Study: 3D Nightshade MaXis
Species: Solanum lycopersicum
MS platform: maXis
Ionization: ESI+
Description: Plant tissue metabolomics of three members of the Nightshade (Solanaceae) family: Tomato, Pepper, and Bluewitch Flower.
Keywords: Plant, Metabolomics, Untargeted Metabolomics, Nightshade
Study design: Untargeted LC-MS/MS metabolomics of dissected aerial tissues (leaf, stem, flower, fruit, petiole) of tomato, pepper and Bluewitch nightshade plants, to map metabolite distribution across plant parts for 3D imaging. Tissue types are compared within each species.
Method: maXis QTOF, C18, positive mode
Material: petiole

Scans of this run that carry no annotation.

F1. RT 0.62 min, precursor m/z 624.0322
short	331.953	393.970	413.976	415.973	455.986	475.993	477.987	558.014	624.032
medium	540.005
tall	622.028

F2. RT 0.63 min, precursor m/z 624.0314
short	331.953	351.959	393.969	415.972	455.984	475.992	477.987	558.016	624.031
medium	540.005
tall	622.028

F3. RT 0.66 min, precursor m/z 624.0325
short	331.953	393.971	413.974	415.971	455.986	475.991	477.988	558.014	624.032
medium	540.005
tall	622.029

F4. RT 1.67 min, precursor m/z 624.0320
short	331.952	393.970	415.970	455.986	475.989	477.988	541.007	558.014	624.030
medium	540.004
tall	622.029

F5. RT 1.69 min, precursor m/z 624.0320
short	351.958	393.970	413.974	415.972	455.987	475.992	477.989	558.015	624.033
medium	540.005
tall	622.029

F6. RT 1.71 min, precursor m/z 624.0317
short	289.942	393.970	413.974	415.970	455.987	475.991	477.987	541.008	558.015
medium	540.005
tall	622.029

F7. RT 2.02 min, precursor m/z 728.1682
short	135.044	145.028	164.042	185.019	215.052	355.098	359.072	373.179	374.075	411.055	429.071	567.103	585.108
medium	378.086
tall	163.039	377.084

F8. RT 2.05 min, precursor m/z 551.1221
short	123.080	135.044	145.027	149.095	164.041	165.048	185.014	207.136	213.003	218.995	237.006	255.018	273.025	317.054	325.055	341.051	359.062	369.051	387.057	393.045	405.068	412.065	431.075
medium	411.056	429.069
tall	163.039

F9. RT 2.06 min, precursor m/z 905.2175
short	213.007	231.018	255.018	303.046	387.059	393.047	406.068	412.058	429.069	430.072	551.119	567.099	586.117	747.141	748.140
medium	164.041	374.074	405.069	411.059	585.109
tall	163.039

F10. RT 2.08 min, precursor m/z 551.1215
short	117.036	123.081	145.026	161.135	164.042	165.125	203.018	207.138	213.004	231.014	237.007	273.028	359.067	369.046	374.078	387.060	393.047	394.053	412.059	430.069
medium	135.043	411.059	429.070
tall	163.038

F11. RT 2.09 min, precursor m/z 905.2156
short	135.041	237.007	393.045	405.069	411.058	412.059	423.079	430.072	567.100	585.108	747.146	748.137
medium	145.028	164.042	303.051	374.073	429.069
tall	163.039

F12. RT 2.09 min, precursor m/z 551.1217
short	135.119	150.097	161.131	179.148	189.123	208.139	213.006	231.019	273.024	405.068	412.069	430.068
medium	123.082	135.044	145.028	149.096	164.043	393.047	411.056	429.068
tall	163.038	207.137

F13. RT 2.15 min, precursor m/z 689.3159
short	129.137	163.039	590.242	672.292
tall	689.315

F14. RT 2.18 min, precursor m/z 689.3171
short	618.242	671.305	672.302	674.312
tall	689.315

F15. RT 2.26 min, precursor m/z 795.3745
short	410.113	411.167	633.141
medium	409.110	410.185
tall	409.183

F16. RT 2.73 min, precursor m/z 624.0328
short	331.953	393.969	455.985	475.992	477.989	541.006	558.016	624.032
medium	540.005
tall	622.029

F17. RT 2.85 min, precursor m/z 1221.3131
short	603.078
medium	304.052	305.051
tall	303.050

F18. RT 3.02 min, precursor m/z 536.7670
short	112.075	127.040	133.047	137.062	145.049	161.128	162.137	163.061	167.069	175.075	241.069	415.339	432.346	458.211	519.246	526.761	527.258	529.267	534.757	535.250
medium	414.334	457.204	457.702	528.762	536.767
tall	527.762	528.265

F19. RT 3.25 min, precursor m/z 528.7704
short	114.090	115.039	126.130	127.040	134.094	145.048	161.135	163.059	181.051	207.065	255.211	273.224	398.336	416.347	417.354	432.352	433.346	448.247	457.704	520.259	520.763	521.251	523.751
medium	457.202	519.764
tall	528.769

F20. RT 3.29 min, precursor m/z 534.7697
short	135.096	255.216	414.334	457.209	457.703	526.265	532.750	533.259
medium	134.097	145.048	428.349	524.754	525.255	525.758	527.757	528.768
tall	534.769

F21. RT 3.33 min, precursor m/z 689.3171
short	191.072	222.113	291.168	357.145	373.172	381.076	382.126	395.294	423.080	453.200	470.225	555.119	671.299	672.296
medium	220.096
tall	689.316

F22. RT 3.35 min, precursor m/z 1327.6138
short	109.101	115.040	125.095	127.038	145.050	169.120	182.124	213.163	215.179	223.061	241.072	253.197	259.081	273.220	295.102	296.106	325.112	343.177	379.295	381.314	397.310	398.311	399.325	400.328	413.305	418.338	577.371	578.377	579.384	581.395	709.409
medium	163.060	181.122	416.323	417.334
tall	415.319

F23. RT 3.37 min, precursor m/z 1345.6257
short	127.040	133.048	145.048	163.059	255.209	259.082	273.219	274.222	295.101	325.118	397.306	399.327	413.301	414.301	417.332	418.338	419.348	577.369	578.377	709.405	739.429
medium	401.339	416.322
tall	415.320

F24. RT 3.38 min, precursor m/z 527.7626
short	97.029	109.099	115.039	124.111	127.038	133.100	145.051	157.100	159.115	163.036	163.063	175.112	241.067	251.178	253.193	255.207	289.051	317.075	414.335	415.341	416.348	455.183	456.198	456.696	457.202	461.739	462.242	479.130	518.758	519.252	519.759	520.257
tall	527.762

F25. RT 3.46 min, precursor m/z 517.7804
short	97.029	115.039	127.039	133.050	161.132	241.071	255.211	259.081	273.222	295.102	418.358
medium	145.050	163.060	417.356
tall	416.353

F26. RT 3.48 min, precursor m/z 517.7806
short	97.029	115.040	127.039	133.050	161.132	255.211	259.081	273.222	295.102	418.357
medium	145.050	163.060	417.356
tall	416.353

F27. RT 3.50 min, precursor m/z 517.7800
short	97.029	115.039	127.039	133.050	161.132	241.070	256.213	259.082	273.221	295.102	418.358	435.273
medium	145.050	163.060	255.211	417.355
tall	416.352

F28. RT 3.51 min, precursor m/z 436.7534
short	97.028	114.091	115.040	127.038	133.050	145.049	161.133	163.059	255.210	256.216	273.220	398.342	414.334	418.356
medium	417.355
tall	416.352

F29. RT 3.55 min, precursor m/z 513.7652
short	97.029	109.028	114.092	115.039	124.114	126.125	127.038	133.050	133.103	145.050	147.117	159.116	161.132	163.061	185.046	255.208	256.211	273.221	295.105	398.343	414.337	417.355	432.729	435.278	442.198	442.701	443.200	443.705	447.749	449.120	504.759	505.262	505.763	506.253
medium	416.352
tall	513.765

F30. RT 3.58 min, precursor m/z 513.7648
short	97.028	115.039	133.048	161.134	223.061	255.205	295.099	414.334	504.765	505.267
medium	127.041	145.050	163.059	417.356	442.203
tall	416.351	513.764

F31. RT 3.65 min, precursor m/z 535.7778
short	115.040	161.135	430.366	457.708	470.260	526.768	527.269	527.777
medium	457.205
tall	535.777

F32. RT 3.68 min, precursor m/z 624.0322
short	331.954	393.969	413.977	415.971	455.987	475.992	477.989	558.015	624.031
medium	540.005
tall	622.028

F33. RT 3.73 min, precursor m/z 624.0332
short	331.955	393.970	413.976	415.971	455.986	475.991	477.989	558.014
medium	540.005
tall	622.028

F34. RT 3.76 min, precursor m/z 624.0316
short	331.953	393.969	413.973	415.971	455.989	475.992	477.987	541.009	558.014	624.032
medium	540.004
tall	622.029

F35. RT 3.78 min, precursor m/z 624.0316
short	331.952	351.960	393.971	413.975	415.972	475.992	477.987	558.015	624.034
medium	540.005
tall	622.029

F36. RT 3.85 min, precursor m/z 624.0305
short	331.953	393.970	413.974	415.970	455.987	475.993	477.989	541.008	558.014	624.036
medium	540.004
tall	622.028

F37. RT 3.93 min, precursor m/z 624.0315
short	331.952	393.970	413.974	415.971	455.986	475.991	477.988	541.009	558.014	624.033
medium	540.004
tall	622.029

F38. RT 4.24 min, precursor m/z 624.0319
short	393.968	413.976	415.973	455.986	475.992	477.988	558.015	624.030
medium	540.005
tall	622.029

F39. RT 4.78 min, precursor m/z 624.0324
short	393.969	413.977	455.986	475.992	477.987	541.008	558.018	624.032
medium	540.004
tall	622.029

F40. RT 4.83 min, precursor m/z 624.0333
short	331.952	351.959	393.970	413.974	415.972	455.985	475.992	477.988	541.008	558.015	624.030
medium	540.005
tall	622.029
